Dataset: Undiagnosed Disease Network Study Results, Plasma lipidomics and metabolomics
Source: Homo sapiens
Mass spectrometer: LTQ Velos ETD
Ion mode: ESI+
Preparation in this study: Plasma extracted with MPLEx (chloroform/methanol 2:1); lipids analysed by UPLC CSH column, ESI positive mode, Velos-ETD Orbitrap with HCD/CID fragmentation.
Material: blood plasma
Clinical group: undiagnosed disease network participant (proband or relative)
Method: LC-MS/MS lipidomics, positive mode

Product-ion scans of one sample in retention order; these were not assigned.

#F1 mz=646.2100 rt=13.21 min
major (> 20 %): 629.3918 597.0564 628.4945 561.1717 586.3436 | moderate (5–20 %): 627.5317 373.0468 611.2156 595.7601 510.1522 637.0953 311.3391 525.7947 359.0363 374.0210 588.6138 630.1811 449.1542

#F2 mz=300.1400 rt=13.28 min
major (> 20 %): 300.1405 283.1775 | moderate (5–20 %): 254.1076 272.0494 216.0742 239.9307 236.8144 164.8738 167.9652 166.1051 240.8276 259.0216 123.8725 194.1205 214.2359 142.8664 280.1090 226.2698

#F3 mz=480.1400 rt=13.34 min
major (> 20 %): 463.0662 462.3233 431.0159 | moderate (5–20 %): 461.3336 167.9010 | minor (≤ 5 %): 464.2410 444.3372 122.8765 465.7774 410.1544 420.4958 468.3105 447.3965 443.3747 193.1462 417.0385 395.7590 223.1001

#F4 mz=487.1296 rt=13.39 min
major (> 20 %): 431.0931 415.0077 | moderate (5–20 %): 469.3550 | minor (≤ 5 %): 375.2462 429.2555 399.1236 401.9347 470.2395 393.1148 297.1330 426.4160 283.0013 468.7216 371.1378 443.1286 416.1424 383.2188 441.2549

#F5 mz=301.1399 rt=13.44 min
major (> 20 %): 240.2280 | moderate (5–20 %): 283.0166 245.0571 137.0295 255.1972 180.9540 259.1783 | minor (≤ 5 %): 238.0722 176.8416 169.0096 165.0052 195.1093 112.9395 271.2221 284.0061 201.1746 179.0492 227.0756

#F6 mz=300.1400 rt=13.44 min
major (> 20 %): 283.3335 167.9686 212.0266 | moderate (5–20 %): 172.1456 114.9944 179.1695 129.1638 255.3232 245.2354 268.2163 257.1105 197.0859 187.1143 82.0329 184.1758 | minor (≤ 5 %): 167.2070 213.1693 254.2477

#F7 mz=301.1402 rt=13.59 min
major (> 20 %): 240.1607 | moderate (5–20 %): 283.1209 284.2005 241.0572 255.1423 | minor (≤ 5 %): 259.9921 171.1304 199.0221 265.2031 259.2212 245.2011 108.9972 164.9229 123.0184 242.9563 239.2219 179.0959 274.2692

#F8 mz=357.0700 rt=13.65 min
major (> 20 %): 357.0673 287.0066 268.9956 | moderate (5–20 %): 286.0099 285.0093 267.9989 266.9985 | minor (≤ 5 %): 341.0362 270.9751 91.0572 269.9766 316.2748 120.9361 168.9166 307.8209 106.8820 126.8663 147.9779

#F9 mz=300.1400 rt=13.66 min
major (> 20 %): 283.2054 282.2485 264.0805 240.0806 175.0129 153.0838 212.0935 | moderate (5–20 %): 272.2434 168.0087 194.0715 97.1188 164.8338 266.2031 265.2039 258.0105 114.0074 246.2205 184.9758

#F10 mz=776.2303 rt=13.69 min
major (> 20 %): 184.0732 355.0697 341.0182 | moderate (5–20 %): 281.0495 285.0097 359.0264 223.0639 299.0593 266.9973 429.0871 149.0444 371.0977 | minor (≤ 5 %): 415.0395 133.0852 757.8769 528.0762 228.9966 684.7596

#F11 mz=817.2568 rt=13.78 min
major (> 20 %): 282.9677 557.4031 535.4379 | moderate (5–20 %): 799.5935 575.2432 | minor (≤ 5 %): 798.7094 757.5664 547.2985 800.6296 645.4410 609.2122 264.9322 743.2842 283.8361 496.2215 703.4647 503.3896 732.0613

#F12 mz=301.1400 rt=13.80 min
major (> 20 %): 240.2124 | moderate (5–20 %): 283.0874 245.0667 255.2917 284.0776 137.0677 243.1085 240.9857 164.9387 273.0879 | minor (≤ 5 %): 259.2199 205.1991 212.2657 227.2331 168.0659 256.9294 163.1047 187.1432

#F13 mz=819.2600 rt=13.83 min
major (> 20 %): 283.0561 801.6562 380.2176 284.0903 183.9818 481.1735 734.0608 800.7206 285.0538 761.5331 647.0689 559.4250 759.4780 802.5661 | moderate (5–20 %): 537.3209 707.4952 646.3449 683.1446

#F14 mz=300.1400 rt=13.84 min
major (> 20 %): 283.1272 282.1611 | moderate (5–20 %): 241.1774 128.9034 216.1989 195.2041 138.0463 194.2108 268.2037 112.0941 238.0948 209.1843 | minor (≤ 5 %): 257.0421 240.1516 245.0990 132.0125 95.1071 238.9841

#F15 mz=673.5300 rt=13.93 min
major (> 20 %): 183.9855 | moderate (5–20 %): 624.0692 655.4158 | minor (≤ 5 %): 237.0200 578.1523 238.0814 356.0157 622.9336 355.0684

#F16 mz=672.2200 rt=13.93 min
major (> 20 %): 237.0793 355.0696 327.0928 163.0604 311.0977 281.0509 | moderate (5–20 %): 221.0843 415.0363 299.0614 149.0449 401.1111 400.9842 239.0951 | minor (≤ 5 %): 489.0556 181.0708 429.0882 341.0186 297.0453

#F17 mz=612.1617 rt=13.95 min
major (> 20 %): 355.0696 281.0510 223.0636 299.0614 | moderate (5–20 %): 225.0428 285.0094 297.0820 266.9989 207.0318 | minor (≤ 5 %): 149.0450 357.1473 371.1013 357.0666 221.0843 209.0115

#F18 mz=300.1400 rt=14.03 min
major (> 20 %): 282.2743 283.2402 265.0924 109.0315 | moderate (5–20 %): 111.0765 184.1885 223.0360 272.1147 212.1028 240.1721 97.0931 114.0980 251.3156 88.1153 155.9644 209.9759 228.0810 182.2346

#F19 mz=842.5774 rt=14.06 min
major (> 20 %): 824.4270 757.8543 757.2411 712.3655 722.3682 513.5905 313.1453 798.3513 409.2388 808.4385 469.3591 762.3677 657.0136 740.3324 674.7075 | moderate (5–20 %): 234.7573 825.0812 538.4934

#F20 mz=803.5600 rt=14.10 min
major (> 20 %): 219.1200 220.1469 786.4760 | moderate (5–20 %): 221.1449 785.7639 730.4349 203.0983 | minor (≤ 5 %): 784.5426 204.0838 729.5074 562.1746 561.1830 205.1690 505.1911 674.3751 673.4805 728.4252 560.0215

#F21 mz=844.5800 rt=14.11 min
major (> 20 %): 788.4531 502.4330 520.5950 787.7809 784.9158 826.4041 264.2739 786.7550 798.3947 760.1661 283.1624 682.2435 | moderate (5–20 %): 686.5832 827.6096 658.7531 684.3055 677.7358 759.2325

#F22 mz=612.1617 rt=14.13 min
major (> 20 %): 355.0697 223.0636 281.0509 299.0617 | moderate (5–20 %): 225.0429 285.0090 207.0320 297.0828 266.9994 | minor (≤ 5 %): 221.0857 149.0450 357.0625 371.1014 236.2276 165.1228 173.8782 370.2906 180.9492

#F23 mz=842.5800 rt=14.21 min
major (> 20 %): 757.5025 697.1586 824.6946 | moderate (5–20 %): 810.5359 784.2887 709.4372 779.2700 722.6295 754.5623 800.9240 783.5909 758.3680 617.1955 659.6197 690.9133 | minor (≤ 5 %): 686.6695 797.0784 813.0852

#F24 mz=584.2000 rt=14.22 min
major (> 20 %): 237.0793 239.0758 238.0798 | moderate (5–20 %): 313.0953 311.0980 | minor (≤ 5 %): 312.0988 163.0605

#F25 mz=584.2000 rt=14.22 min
major (> 20 %): 535.0164 | moderate (5–20 %): 237.0587 239.0494 238.0911 | minor (≤ 5 %): 373.0588 313.1097 533.4858 371.0526 311.0719 372.1001 387.0895

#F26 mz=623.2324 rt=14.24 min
major (> 20 %): 567.3137 337.2373 | moderate (5–20 %): 614.8511 605.5375 538.0443 219.1564 563.6130 562.4059 | minor (≤ 5 %): 604.5164 269.1932 511.1294 364.2385 167.1333 480.6746 241.2629 606.7440 211.2354 417.3367

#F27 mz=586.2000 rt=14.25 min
major (> 20 %): 239.0757 237.0792 238.0798 240.0766 | moderate (5–20 %): 241.0720 313.0953 | minor (≤ 5 %): 315.0912 314.0946 311.0981 312.0979 165.0575 163.0600

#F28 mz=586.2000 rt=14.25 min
major (> 20 %): 537.1236 | moderate (5–20 %): 239.0999 536.3027 237.0989 238.1099 240.1255 | minor (≤ 5 %): 241.0904 373.1042 313.2047 535.0698 375.1706 374.0941 315.2093 314.2062

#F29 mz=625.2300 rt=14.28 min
major (> 20 %): 387.2673 569.4070 607.3589 540.8573 513.4686 568.5189 564.4880 604.4479 352.9842 608.7568 537.2231 233.0992 519.2525 500.5145 565.3001 479.2973 462.3517 542.9844

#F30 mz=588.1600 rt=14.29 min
major (> 20 %): 539.0829 | moderate (5–20 %): 239.0488 538.1886 241.0984 240.0273 | minor (≤ 5 %): 238.1196 537.0234 237.1190 375.1087 243.1022 373.1286 315.1375 242.0110 313.2717 359.1479

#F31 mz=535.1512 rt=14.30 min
major (> 20 %): 237.0793 239.0756 313.0953 311.0979 238.0799 | moderate (5–20 %): 163.0604 312.0979 225.0431 221.0846 227.0388 343.0173 241.0381 207.0328 | minor (≤ 5 %): 361.0251 223.0786 341.0186 149.0448 226.0424

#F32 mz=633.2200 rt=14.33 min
major (> 20 %): 615.4761 474.9537 562.9409 411.0308 573.2402 400.9196 614.4919 583.9887 587.3259 597.4466 548.0532 340.9574 575.1840 | moderate (5–20 %): 306.8507 601.2483 533.4760 459.3596 337.1316

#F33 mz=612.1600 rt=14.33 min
major (> 20 %): 355.0692 223.0635 281.0511 299.0609 297.0819 | moderate (5–20 %): 357.1451 357.0660 225.0426 371.1006 | minor (≤ 5 %): 91.9908 506.1280 474.3751 250.7958 264.2653 314.2784 365.9355 267.0031 124.9988

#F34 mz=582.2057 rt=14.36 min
major (> 20 %): 533.1104 237.0312 | moderate (5–20 %): 532.4934 371.0336 311.0388 | minor (≤ 5 %): 385.0369 355.1105

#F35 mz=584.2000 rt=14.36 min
major (> 20 %): 237.0791 239.0756 238.0795 | moderate (5–20 %): 313.0952 311.0974 | minor (≤ 5 %): 312.0974 163.0605 357.0675

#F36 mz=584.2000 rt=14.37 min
major (> 20 %): 535.0591 237.0755 | moderate (5–20 %): 239.1111 238.0985 | minor (≤ 5 %): 373.1230 311.2236 533.1947 313.2030 371.1752 372.2162 312.2281

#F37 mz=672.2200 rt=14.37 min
major (> 20 %): 237.0794 355.0700 327.0931 163.0605 | moderate (5–20 %): 281.0508 221.0844 253.0743 311.0980 299.0616 429.0885 415.0363 341.0179 149.0448 401.1124 | minor (≤ 5 %): 239.0950 400.9841 489.0574 359.0282

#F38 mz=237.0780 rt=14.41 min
major (> 20 %): 219.1835 171.0791 | moderate (5–20 %): 223.2414 195.9363

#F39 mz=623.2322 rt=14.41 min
major (> 20 %): 313.2669 567.2122 367.2255 | moderate (5–20 %): 337.2559 180.9870 199.1451 171.2027 604.8502 311.1314 211.0827 183.1832 140.9493 225.1337 614.8755 605.5035 169.1186 131.0254 227.1314

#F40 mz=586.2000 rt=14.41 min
major (> 20 %): 239.0756 237.0791 238.0796 240.0768 | moderate (5–20 %): 241.0716 313.0947 | minor (≤ 5 %): 315.0926 314.0954 311.0952 300.1198 198.7709 165.0570 207.0211 527.1473 458.1776 382.7347 334.4033

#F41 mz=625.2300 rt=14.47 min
major (> 20 %): 313.2562 314.2477 607.3865 293.1414 616.3903 185.0493 540.1948 606.5045 157.0786 608.2744 566.5773 495.2943 225.0496 525.4766 563.2579 521.1536 177.0523 569.2307

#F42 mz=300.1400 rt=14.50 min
major (> 20 %): 283.1736 282.1388 215.1384 240.9514 254.2662 239.9137 | moderate (5–20 %): 138.9685 169.8218 106.0322 232.8731 205.1411 291.7713 258.9863 168.0672 242.2686 200.1731 110.1232 | minor (≤ 5 %): 140.0832

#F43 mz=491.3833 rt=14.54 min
major (> 20 %): 371.1625 164.9206 | moderate (5–20 %): 142.9480 372.1651 402.9858 357.1443 109.1010 137.0576 113.0589 255.1189 385.0980 453.3755 489.4058 403.9574 402.2690

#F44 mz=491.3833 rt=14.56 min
major (> 20 %): 473.2899 482.8361 431.2819 403.0799 | moderate (5–20 %): 371.1296 474.2836 435.1661 433.0674 417.1421 406.8448 405.8886 447.0776 455.3849 475.0077 429.1075 445.2121 | minor (≤ 5 %): 464.3599 362.4423

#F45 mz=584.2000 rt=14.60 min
major (> 20 %): 237.0793 239.0757 238.0798 | moderate (5–20 %): 313.0955 311.0983 | minor (≤ 5 %): 312.0979 163.0602 538.3726

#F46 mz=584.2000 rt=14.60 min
major (> 20 %): 535.0204 | moderate (5–20 %): 237.0571 239.0338 238.0449 | minor (≤ 5 %): 373.0989 567.3850 371.1148 313.0988 533.3513 311.1509 499.0359 372.1635

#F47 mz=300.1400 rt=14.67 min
major (> 20 %): 283.1900 282.2142 179.1328 | moderate (5–20 %): 109.0613 241.0513 148.0854 240.0303 151.0136 168.0891 208.1841 254.1073 172.1352 114.0931 212.2581 154.9461 272.9749 230.1434 | minor (≤ 5 %): 214.0918

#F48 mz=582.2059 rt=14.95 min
major (> 20 %): 533.0413 237.0419 311.0665 | moderate (5–20 %): 371.0739 | minor (≤ 5 %): 385.0624

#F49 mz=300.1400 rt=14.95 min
major (> 20 %): 283.2445 282.1469 | moderate (5–20 %): 222.1703 265.1697 252.2476 242.2996 100.0310 98.9260 241.0872 215.0152 153.0949 113.1054 268.1099 251.0764 259.0909 | minor (≤ 5 %): 237.1114 133.8903 164.9607

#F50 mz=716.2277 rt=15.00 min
major (> 20 %): 355.0695 237.0792 341.0172 359.0282 281.0509 285.0094 | moderate (5–20 %): 299.0612 429.0881 266.9986 223.0636 149.0447 225.0427 | minor (≤ 5 %): 221.0841 371.1002 311.0978 147.0654 207.0322 415.0355

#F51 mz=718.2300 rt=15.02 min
major (> 20 %): 357.0669 355.0695 237.0790 356.0702 343.0146 341.0167 359.0270 285.0102 281.0501 239.0770 361.0273 238.0799 283.0495 | moderate (5–20 %): 431.0823 223.0634 287.0062 299.0601 342.0192

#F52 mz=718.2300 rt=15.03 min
major (> 20 %): 431.0547 669.0045 683.1140 429.0065 447.0588 430.0762 | moderate (5–20 %): 373.1347 357.0453 445.0679 355.0532 667.8939 446.0443 371.0319 652.8811 372.0923 356.0377 281.0877 283.0699

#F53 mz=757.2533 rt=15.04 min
major (> 20 %): 739.4673 697.5682 698.5375 627.4016 740.0714 311.2974 748.1117 623.2854 476.1622 699.6889 721.5552 196.9574 | moderate (5–20 %): 575.5441 667.6570 738.4735 456.0917 513.3492 491.1071

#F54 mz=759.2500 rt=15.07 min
major (> 20 %): 502.9163 740.7952 741.5166 561.2498 281.1449 269.9387 184.0695 699.4883 557.0927 377.2941 673.8521 470.1724 439.2073 701.9516 589.4318 282.0924 713.1945 458.2608

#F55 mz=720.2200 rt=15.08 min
major (> 20 %): 670.9662 431.0985 685.1677 433.0901 432.0925 447.0911 | moderate (5–20 %): 448.0974 430.0944 449.1681 373.2102 655.0839 358.2486 465.4421 374.1627 357.1024 372.1210 669.4791 375.2266

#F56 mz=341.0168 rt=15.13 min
major (> 20 %): 324.9459 325.9277 | moderate (5–20 %): 323.2606 281.2530 267.1035 209.2431 326.9823 | minor (≤ 5 %): 299.2714 305.2389 235.1866 111.1073 123.0913 109.1502 125.0981 253.1008 151.0518 193.1656 177.1808

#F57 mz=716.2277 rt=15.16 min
major (> 20 %): 355.0696 237.0792 341.0171 359.0284 281.0508 285.0097 | moderate (5–20 %): 429.0884 299.0611 223.0635 266.9988 149.0448 225.0425 371.1010 | minor (≤ 5 %): 221.0841 147.0649 207.0323 297.0794 369.2110

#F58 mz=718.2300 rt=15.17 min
major (> 20 %): 431.0953 669.0651 683.0314 429.0886 447.0543 430.0488 668.4106 | moderate (5–20 %): 373.1355 446.2341 653.1820 445.2017 355.0517 372.1365 356.0854 371.0319 357.0724 281.0909 282.9994

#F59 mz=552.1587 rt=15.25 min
major (> 20 %): 281.0509 299.0614 415.0365 149.0448 | moderate (5–20 %): 503.1071 341.0174 221.0842 147.0655 359.0285 344.9763 | minor (≤ 5 %): 326.9656 163.0603 239.0948 167.0553 237.0797 297.0456 429.0897 440.2044

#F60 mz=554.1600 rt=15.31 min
major (> 20 %): 283.0481 417.0339 281.0507 301.0584 299.0611 149.0444 505.1043 282.0514 300.0613 | moderate (5–20 %): 343.0138 416.0363 151.0415 147.0656 221.0840 361.0242 415.0358 346.9742 328.9620

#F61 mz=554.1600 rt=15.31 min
major (> 20 %): 505.0020 537.0099 | moderate (5–20 %): 521.0408 237.0412 | minor (≤ 5 %): 469.2437 538.2015 535.5783 239.0435 522.1871 238.0109

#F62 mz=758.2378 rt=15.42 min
major (> 20 %): 297.0455 355.0697 149.0447 460.9510 184.0731 281.0511 341.0173 415.0372 475.0035 359.0279 221.0841 | moderate (5–20 %): 299.0614 285.0100 371.0656 223.0635 147.0652 225.0429 400.9849

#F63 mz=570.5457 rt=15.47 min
major (> 20 %): 272.2807 225.1195 | moderate (5–20 %): 328.2934 553.3635 496.5207 135.0477 271.3103 552.4780 371.2292 123.0386 | minor (≤ 5 %): 149.1385 121.0709 137.1339 207.0658 158.0804 172.0922 153.0135 514.4656

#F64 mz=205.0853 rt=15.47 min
major (> 20 %): 205.0859 | moderate (5–20 %): 104.0699

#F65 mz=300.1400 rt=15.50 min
major (> 20 %): 283.1622 258.1673 282.0011 212.1359 240.1172 | moderate (5–20 %): 69.0721 272.2143 241.1739 255.2456 230.1231 242.9321 164.1345 266.2715 99.1154 204.8493 166.0178 225.1378 218.8857

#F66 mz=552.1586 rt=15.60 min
major (> 20 %): 281.0511 299.0616 415.0368 149.0448 | moderate (5–20 %): 503.1072 341.0176 221.0844 359.0285 147.0656 237.0794 344.9764 163.0605 326.9656 | minor (≤ 5 %): 355.0698 167.0555 239.0951 297.0459 429.0881

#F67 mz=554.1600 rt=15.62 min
major (> 20 %): 283.0482 417.0345 281.0511 301.0591 299.0618 149.0448 282.0514 505.1057 300.0620 | moderate (5–20 %): 343.0150 416.0370 147.0654 415.0375 151.0414 361.0257 221.0844 346.9734 237.0793

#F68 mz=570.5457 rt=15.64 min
major (> 20 %): 272.2377 225.1374 514.2025 254.3045 | moderate (5–20 %): 328.2696 553.3762 496.4755 134.9922 271.2912 513.3416 151.1536 | minor (≤ 5 %): 207.1436 371.1064 137.0291 121.0685 149.0098 458.2243 123.0856

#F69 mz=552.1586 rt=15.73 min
major (> 20 %): 281.0510 299.0615 415.0366 149.0448 | moderate (5–20 %): 503.1072 341.0173 221.0841 147.0655 359.0288 237.0792 344.9764 163.0605 326.9652 | minor (≤ 5 %): 167.0554 355.0695 239.0951 297.0459 429.0886

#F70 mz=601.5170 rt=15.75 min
major (> 20 %): 601.5100 345.2888 239.1778 289.2151 | moderate (5–20 %): 313.2798 527.5620 319.2663 271.2312 265.2529 163.1163 145.0429 583.5170 327.3643 545.5109 263.1788 175.0663 189.1393 203.1778

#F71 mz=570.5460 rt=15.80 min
major (> 20 %): 272.2781 225.1637 254.2648 | moderate (5–20 %): 328.2971 496.5584 134.9698 553.4283 514.2946 137.0448 149.0232 207.1242 | minor (≤ 5 %): 123.0241 151.0555 120.9920 163.1477 371.2632 158.1561 153.0988

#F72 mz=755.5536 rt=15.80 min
major (> 20 %): 184.0732 570.5474 | moderate (5–20 %): 185.0769 | minor (≤ 5 %): 124.9998 272.2963 359.3286 225.2212 299.2578 346.3341 95.0853 254.2850

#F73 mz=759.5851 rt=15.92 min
major (> 20 %): 701.4868 741.5349 700.4135 699.4743 618.8672 504.1160 698.6328 697.5877 | moderate (5–20 %): 184.0312 505.2012 428.9308 607.8730 282.9363 715.4840 281.0173 282.0114 710.1479 622.2823

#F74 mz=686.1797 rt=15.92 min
major (> 20 %): 355.0696 223.0636 281.0510 299.0613 | moderate (5–20 %): 225.0427 429.0881 285.0095 341.0173 359.0283 266.9988 207.0320 297.0821 | minor (≤ 5 %): 371.1010 149.0447 209.0120 267.0890 221.0835
